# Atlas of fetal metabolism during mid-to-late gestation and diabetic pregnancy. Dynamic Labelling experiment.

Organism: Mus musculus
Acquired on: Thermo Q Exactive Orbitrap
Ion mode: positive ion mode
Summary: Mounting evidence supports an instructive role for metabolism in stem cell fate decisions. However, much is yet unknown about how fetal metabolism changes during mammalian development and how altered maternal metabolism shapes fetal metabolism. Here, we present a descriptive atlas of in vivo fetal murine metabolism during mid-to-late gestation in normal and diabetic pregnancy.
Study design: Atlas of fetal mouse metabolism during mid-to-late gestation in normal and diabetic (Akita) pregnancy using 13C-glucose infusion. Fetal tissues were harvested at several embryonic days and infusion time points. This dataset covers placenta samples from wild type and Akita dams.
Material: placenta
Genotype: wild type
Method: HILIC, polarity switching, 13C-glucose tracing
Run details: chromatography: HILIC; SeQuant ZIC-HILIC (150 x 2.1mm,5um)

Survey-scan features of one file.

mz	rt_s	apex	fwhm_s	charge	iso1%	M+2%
446.9661	507	1.2e4	13	-	-	-
198.0754	507	1.2e4	20	-	-	-
402.0542	507	1.1e4	13	-	-	-
743.2128	507	1.0e4	39	-	-	-
424.9845	507	8.8e3	16	-	-	-
425.9059	507	8.2e3	20	-	-	-
94.0653	507	5.0e3	64	-	-	-
389.1301	507	4.4e3	17	-	-	-
562.1522	510	6.0e4	23	1	18	-
293.0964	510	5.2e4	17	-	-	-
298.1359	510	2.4e4	20	-	-	-
207.0045	510	1.8e4	23	-	-	-
287.0625	510	1.8e4	23	-	-	-
271.0677	510	1.6e4	17	-	-	-
403.9242	510	9.2e3	17	-	-	-
321.9506	510	8.4e3	13	-	-	-
423.8978	510	7.9e3	13	-	-	-
81.0338	510	5.6e3	13	-	-	-
447.0655	513	6.0e4	20	-	-	-
262.9058	513	4.4e4	26	-	-	-
219.1333	513	1.8e4	23	-	-	-
382.8638	513	1.7e4	20	-	-	-
231.0102	513	1.4e4	13	-	-	-
380.8563	513	1.3e4	13	-	-	-
176.9610	513	1.1e4	23	-	-	-
244.8952	513	1.0e4	20	-	-	-
309.0932	513	8.4e3	77	-	-	-
559.1553	513	8.2e3	67	-	-	-
240.9241	513	6.7e3	13	-	-	-
198.9429	513	5.5e3	27	-	-	-
257.0887	513	4.3e3	13	-	-	-
631.1468	516	5.2e4	23	1	24	-
346.0395	516	3.4e4	20	-	-	-
293.0832	516	2.3e4	20	-	-	-
247.1389	516	2.1e4	17	-	-	-
289.1607	516	2.0e4	17	-	-	-
112.1080	516	1.4e4	50	-	-	-
261.1543	516	1.1e4	20	-	-	-
584.1342	516	1.0e4	17	-	-	-
300.8901	516	8.4e3	37	-	-	-
